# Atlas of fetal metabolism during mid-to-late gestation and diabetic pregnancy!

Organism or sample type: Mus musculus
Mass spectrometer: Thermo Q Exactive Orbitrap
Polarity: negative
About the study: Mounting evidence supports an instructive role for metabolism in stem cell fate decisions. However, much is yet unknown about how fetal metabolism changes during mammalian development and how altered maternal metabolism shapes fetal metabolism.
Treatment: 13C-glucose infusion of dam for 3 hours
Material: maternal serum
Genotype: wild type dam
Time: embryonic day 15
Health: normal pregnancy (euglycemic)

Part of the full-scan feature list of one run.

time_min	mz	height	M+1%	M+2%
0.66	167.052	1.9e4	-	-
0.66	166.064	1.3e4	-	-
0.72	101.059	3.6e5	-	-
0.72	184.925	1.1e4	-	-
0.84	79.955	2.9e4	-	-
0.84	94.991	1.5e4	-	-
0.89	184.931	3.1e4	-	-
0.89	184.985	2.8e4	-	-
0.95	166.074	2.2e4	-	-
1.07	172.956	1.8e5	-	-
1.07	154.946	2.3e4	-	-
1.12	182.941	1.9e4	-	-
1.18	169.085	1.3e4	-	-
1.45	395.387	5.6e5	-	-
1.49	485.349	5.1e5	-	-
1.49	485.202	4.6e5	-	-
1.49	265.147	4.5e5	-	-
1.49	121.572	3.8e5	-	-
1.49	311.141	3.5e5	-	-
1.49	77.478	3.3e5	-	-
1.54	297.279	5.3e5	-	-
1.54	255.176	5.0e5	-	-
1.54	547.621	4.8e5	-	-
1.54	483.263	3.9e5	-	-
1.54	281.373	3.6e5	-	-
1.54	136.821	3.4e5	-	-
1.54	70.816	2.2e5	-	-
1.58	227.154	5.7e5	-	-
1.58	483.440	5.6e5	-	-
1.58	227.247	5.2e5	-	-
1.58	309.278	5.1e5	-	-
1.58	299.258	4.8e5	-	-
1.58	335.151	4.7e5	-	-
1.58	346.175	3.7e5	-	-
1.58	249.148	3.0e5	-	-
1.58	310.311	2.4e5	-	-
1.63	344.152	5.3e5	-	-
1.63	283.214	5.2e5	-	-
1.63	547.148	4.6e5	-	-
1.63	278.298	4.5e5	-	-
1.63	283.138	4.4e5	-	-
1.63	279.357	3.8e5	-	-
1.63	255.289	3.8e5	-	-
1.63	403.187	3.3e5	-	-
1.63	239.058	3.1e5	-	-
1.63	339.325	3.0e5	-	-
1.63	278.372	2.9e5	-	-
1.63	214.188	2.7e5	-	-
1.63	463.163	2.5e5	-	-
1.63	70.317	2.4e5	-	-
1.68	295.226	5.7e5	-	-
1.68	267.195	5.1e5	-	-
1.68	227.223	4.5e5	-	-
1.68	195.137	3.8e5	-	-
1.68	290.212	3.4e5	-	-
1.68	223.133	2.8e5	-	-
1.68	339.264	2.4e5	-	-
1.72	341.279	5.3e5	-	-
1.72	279.109	3.8e5	-	-
1.72	91.242	3.6e5	-	-
1.72	278.126	3.6e5	-	-
1.72	239.128	3.5e5	-	-
1.72	149.023	3.3e5	-	-
1.72	307.274	3.2e5	-	-
1.72	227.288	2.8e5	-	-
1.72	163.122	2.8e5	-	-
1.72	139.111	2.5e5	-	-
1.72	119.049	2.3e5	-	-
1.72	270.170	2.0e5	-	-
1.77	500.275	4.7e5	-	-
1.77	273.170	4.4e5	-	-
1.77	156.114	4.1e5	-	-
1.77	324.217	4.0e5	-	-
1.77	287.221	3.7e5	-	-
1.77	305.222	2.9e5	-	-
1.77	273.134	2.0e5	-	-
1.82	155.070	5.5e5	-	-
1.82	185.117	5.1e5	-	-
1.82	299.221	4.6e5	-	-
1.82	113.059	4.5e5	-	-
1.82	165.039	4.5e5	-	-
1.82	357.169	4.2e5	-	-
1.82	311.221	3.9e5	-	-
1.82	255.206	3.8e5	-	-
1.82	198.112	3.4e5	-	-
1.82	280.224	3.0e5	-	-
1.82	279.123	2.8e5	-	-
1.82	349.237	2.8e5	-	-
1.82	151.038	2.6e5	-	-
1.82	85.028	2.5e5	-	-
1.82	309.206	2.4e5	-	-
1.82	437.265	2.3e5	-	-
1.86	99.043	4.4e5	-	-
1.86	150.947	2.9e5	-	-
1.86	198.149	2.4e5	-	-
1.86	241.107	2.2e5	-	-
1.86	407.206	2.2e5	-	-
1.86	224.128	2.1e5	-	-
1.86	229.143	2.0e5	-	-
1.90	431.209	4.2e5	-	-
1.90	391.284	3.6e5	-	-
1.90	225.112	2.7e5	-	-
1.90	245.138	2.0e5	-	-
1.90	344.243	2.0e5	-	-
1.90	208.133	1.8e5	-	-
1.90	182.935	1.2e5	-	-
1.95	405.263	4.7e5	-	-
1.95	184.096	4.4e5	-	-
1.95	153.018	3.9e5	-	-
1.95	145.122	3.9e5	-	-
1.95	285.125	3.5e5	-	-
1.95	173.117	3.0e5	-	-
1.95	445.113	2.5e5	-	-
1.95	201.112	2.4e5	-	-
1.95	257.138	1.9e5	-	-
1.95	831.493	1.8e5	-	-
1.95	154.086	1.5e5	-	-
2.00	226.143	5.2e5	-	-
2.00	391.211	5.2e5	-	-
2.00	214.143	5.1e5	-	-
2.00	127.075	4.8e5	-	-
2.00	145.085	4.2e5	-	-
2.00	267.086	4.2e5	-	-
2.00	187.096	4.1e5	-	-
2.00	243.159	3.9e5	-	-
2.00	189.112	3.9e5	-	-
2.00	183.101	3.8e5	-	-
2.00	185.080	3.6e5	-	-
2.00	163.015	3.5e5	-	-
2.00	211.096	3.4e5	-	-
2.00	375.179	3.3e5	-	-
2.00	295.154	2.9e5	-	-
2.00	215.091	2.8e5	-	-
2.00	297.169	2.6e5	-	-
2.00	205.107	2.5e5	-	-
2.00	213.112	2.3e5	-	-
2.00	243.122	2.0e5	-	-
2.00	213.075	1.7e5	-	-
2.00	409.221	1.7e5	-	-
2.00	182.988	1.2e5	-	-
2.04	222.025	3.0e5	-	-
2.04	390.107	2.3e5	-	-
2.09	239.996	3.1e5	-	-
2.09	144.044	8.1e4	-	-
2.14	249.087	4.5e5	-	-
2.14	171.010	2.0e5	-	-
2.14	113.023	1.2e5	-	-
2.14	167.117	6.2e4	-	-
2.14	112.959	6.2e4	-	-
2.19	156.065	5.7e5	-	-
2.19	93.033	2.6e5	-	-
2.19	173.989	1.6e5	-	-
2.19	161.117	1.2e5	-	-
2.19	144.101	1.1e5	-	-
2.19	149.023	1.0e5	-	-
2.19	79.955	7.9e4	-	-
2.23	91.020	3.6e5	-	-
2.23	353.008	2.1e5	-	-
2.23	172.929	1.8e5	-	-
2.23	206.021	1.5e5	-	-
2.23	214.987	1.3e5	-	-
2.23	242.006	1.3e5	-	-
2.23	182.954	8.9e4	-	-
2.23	162.956	4.9e4	-	-
2.28	200.037	1.5e5	-	-
2.28	297.097	4.0e4	-	-
2.33	188.034	1.4e5	-	-
2.33	206.138	1.3e5	-	-
2.33	171.112	1.2e5	-	-
2.33	173.052	8.4e4	-	-
2.33	183.030	8.1e4	-	-
2.33	139.005	5.6e4	-	-
2.39	173.985	1.0e5	-	-
2.39	182.954	9.0e4	-	-
2.39	184.932	3.8e4	-	-
2.39	275.102	3.5e4	-	-
2.39	127.050	3.4e4	-	-
2.39	184.893	3.3e4	-	-
2.43	99.044	2.0e5	-	-
2.43	280.318	1.1e5	-	-
2.43	99.007	8.3e4	-	-
2.43	187.115	7.3e4	-	-
2.43	98.023	7.2e4	-	-
2.43	152.034	5.4e4	-	-
2.43	157.068	5.4e4	-	-
2.43	415.080	4.8e4	-	-
2.49	263.058	1.4e5	-	-
2.49	105.988	1.2e5	-	-
2.49	182.971	9.0e4	-	-
2.49	115.002	8.0e4	-	-
2.49	727.370	7.4e4	54	-
2.49	116.070	5.8e4	-	-
2.49	277.059	4.5e4	-	-
2.49	135.943	4.5e4	-	-
2.49	217.070	4.1e4	-	-
2.49	182.946	3.7e4	-	-
2.49	247.027	3.1e4	-	-
2.54	133.085	3.7e5	-	-
2.54	241.082	1.8e5	-	-
2.54	337.037	6.9e4	-	-
2.59	121.039	3.9e5	-	-
2.59	361.044	2.4e5	12	-
2.59	98.954	1.9e5	-	-
2.59	146.026	1.8e5	-	-
2.59	217.016	1.1e5	-	-
2.59	280.215	8.0e4	-	-
2.59	116.927	5.2e4	-	-
2.59	173.044	5.0e4	-	-
2.59	304.077	4.7e4	-	-
2.59	173.117	2.5e4	-	-
2.59	204.029	2.2e4	-	-
2.64	176.037	3.5e5	-	-
2.64	188.070	2.0e5	-	-
2.64	138.018	8.8e4	-	-
2.64	174.021	5.7e4	-	-
2.64	277.107	4.0e4	-	-
2.64	161.080	3.2e4	-	-
2.64	637.338	3.2e4	-	-
2.64	257.076	2.7e4	-	-
2.64	200.091	2.1e4	-	-
2.64	117.068	1.9e4	-	-
2.69	242.982	2.2e5	-	-
2.69	144.065	1.7e5	-	-
2.69	134.046	1.3e5	-	-
2.69	248.078	8.9e4	-	-
2.69	229.118	6.8e4	-	-
2.69	131.033	6.2e4	-	-
2.69	237.090	5.0e4	-	-
2.69	156.044	2.9e4	-	-
2.69	227.139	2.6e4	-	-
2.69	126.054	2.3e4	-	-
2.75	142.049	2.7e5	-	-
2.75	186.076	8.1e4	-	-
2.75	133.049	8.1e4	-	-
2.75	194.011	3.8e4	-	-
2.75	365.195	2.5e4	-	-
2.75	328.121	2.5e4	-	-
2.75	191.091	2.3e4	-	-
2.75	118.049	2.3e4	-	-
2.75	218.044	2.0e4	-	-
2.75	141.054	2.0e4	-	-
2.80	231.076	1.5e5	-	-
2.80	367.080	1.4e5	-	-
2.80	305.009	5.1e4	-	-
2.80	191.081	4.9e4	-	-
2.80	125.005	4.1e4	-	-
2.80	199.017	3.4e4	-	-
2.80	152.985	2.2e4	-	-
2.80	195.041	2.1e4	-	-
2.80	124.986	2.1e4	-	-
2.85	188.091	1.7e5	11	-
2.85	113.034	1.1e5	-	-
2.85	96.958	9.6e4	-	-
2.85	100.021	8.5e4	-	-
2.85	127.038	5.8e4	-	-
2.85	184.966	5.2e4	-	-
2.85	336.078	4.6e4	-	-
2.85	413.137	4.2e4	-	-
2.85	174.054	4.2e4	-	-
2.85	138.054	3.2e4	-	-
2.85	164.982	2.8e4	-	-
2.85	659.245	2.1e4	-	-
2.85	264.024	2.0e4	-	-
2.90	85.028	3.1e5	-	-
2.90	144.011	1.0e5	-	-
2.90	177.021	1.0e5	-	-
2.90	188.001	8.5e4	-	-
2.90	211.036	6.3e4	-	-
2.90	224.031	5.6e4	-	-
2.90	125.989	3.2e4	-	-
2.90	184.989	3.2e4	-	-
2.95	199.060	2.1e5	-	-
2.95	155.070	1.9e5	-	-
2.95	119.070	1.8e5	-	-
2.95	154.062	1.2e5	-	-
2.95	182.954	9.1e4	-	-
2.95	298.955	7.5e4	-	-
2.95	116.958	4.8e4	-	-
2.95	169.016	4.6e4	-	-
2.95	137.034	4.4e4	-	-
2.95	284.088	3.3e4	-	-
2.95	125.027	3.3e4	-	-
2.95	713.354	2.8e4	-	-
2.95	232.080	2.7e4	-	-
2.95	277.118	2.4e4	-	-
3.00	353.064	1.4e5	-	-
3.00	182.899	6.8e4	-	-
3.00	162.021	5.5e4	-	-
3.00	152.045	4.0e4	-	-
3.00	168.998	2.7e4	-	-
3.00	151.005	2.6e4	-	-
3.00	210.043	2.5e4	-	-
3.00	290.062	2.4e4	-	-
3.00	248.113	2.2e4	-	-
3.00	192.032	2.1e4	-	-
3.00	166.109	1.8e4	-	-
3.00	272.017	1.8e4	-	-
3.00	222.043	1.6e4	-	-
3.06	151.015	5.0e4	-	-
3.06	445.077	5.0e4	-	-
3.06	114.067	3.0e4	-	-
3.06	376.014	1.9e4	-	-
3.06	281.088	1.9e4	-	-
3.06	447.073	1.5e4	-	-
3.11	133.990	2.1e5	-	-
3.11	227.066	9.1e4	-	-
3.11	233.011	7.5e4	-	-
3.11	122.966	6.1e4	-	-
3.11	197.962	5.7e4	-	-
3.11	255.087	4.3e4	-	-
3.11	153.031	4.1e4	-	-
3.11	252.087	4.0e4	-	-
3.11	111.007	2.1e4	-	-
3.11	203.996	2.0e4	-	-
3.11	145.012	1.8e4	-	-
3.11	232.118	1.8e4	-	-
3.11	100.039	1.5e4	-	-
3.16	227.996	1.4e5	-	-
3.16	415.152	7.7e4	-	-
3.16	190.049	5.9e4	-	-
3.16	172.060	5.0e4	-	-
3.16	186.055	3.9e4	-	-
3.16	204.075	3.7e4	-	-
3.16	204.142	3.5e4	-	-
3.16	266.040	2.6e4	-	-
3.16	243.134	2.6e4	-	-
3.16	204.073	2.5e4	-	-
3.16	158.044	2.1e4	-	-
3.16	162.076	1.8e4	-	-
3.16	140.976	1.8e4	-	-
3.16	247.002	1.8e4	-	-
3.16	199.959	1.7e4	-	-
3.16	310.141	1.6e4	-	-
3.21	261.043	5.4e5	11	-
3.21	226.047	1.3e5	-	-
3.21	182.936	1.1e5	-	-
3.21	250.036	8.9e4	-	-
3.21	115.002	6.9e4	-	-
3.21	203.001	4.8e4	-	-
3.21	432.139	3.2e4	-	-
3.21	165.996	1.8e4	-	-
3.21	409.139	1.7e4	-	-
3.21	344.100	1.7e4	-	-
3.21	393.108	1.5e4	-	-
3.21	94.954	1.3e4	-	-
3.26	390.967	1.0e5	-	-
3.26	378.030	6.2e4	-	-
3.26	158.059	4.4e4	-	-
3.26	298.912	4.0e4	-	-
3.26	204.055	3.9e4	-	-
3.26	204.095	3.8e4	-	-
3.26	186.039	3.6e4	-	-
3.26	203.988	3.2e4	-	-
3.26	353.195	3.1e4	-	-
3.26	204.057	2.9e4	-	-
3.26	436.112	2.3e4	-	-
3.26	163.070	2.3e4	-	-
3.26	180.065	2.1e4	-	-
3.26	261.087	1.9e4	-	-
3.26	238.985	1.7e4	-	-
3.26	208.974	1.6e4	-	-
3.26	181.085	1.6e4	-	-
3.26	116.049	1.5e4	-	-
3.26	194.938	1.2e4	-	-
3.31	222.076	2.8e5	12	-
3.31	258.920	6.9e4	-	-
3.31	167.044	5.7e4	-	-
3.31	276.930	5.0e4	-	-
3.31	136.990	3.7e4	-	-
3.31	392.964	3.7e4	-	-
3.31	188.938	3.2e4	-	-
3.31	149.045	2.9e4	-	-
3.31	194.904	2.4e4	-	-
3.31	299.089	2.3e4	-	-
3.31	279.994	2.2e4	-	-
3.31	164.985	2.0e4	-	-
3.31	138.986	1.9e4	-	-
3.31	173.956	1.9e4	-	-
3.31	114.018	1.7e4	-	-
3.31	268.996	1.6e4	-	-
3.37	259.013	9.8e4	-	-
3.37	215.102	8.8e4	-	-
3.37	107.049	6.8e4	-	-
3.37	184.966	5.5e4	-	-
3.37	336.897	3.9e4	-	-
3.37	182.996	3.5e4	-	-
3.37	269.078	2.7e4	-	-
3.37	154.946	2.0e4	-	-
3.37	392.067	1.8e4	-	-
3.37	206.069	1.8e4	-	-
3.37	232.923	1.7e4	-	-
3.37	230.985	1.6e4	-	-
3.37	235.952	1.5e4	-	-
3.37	320.894	1.4e4	-	-
3.37	94.991	1.3e4	-	-
3.42	207.086	1.1e5	18	-
3.42	204.098	4.2e4	-	-
3.42	195.032	3.8e4	-	-
3.42	184.951	3.1e4	-	-
3.42	249.061	2.7e4	-	-
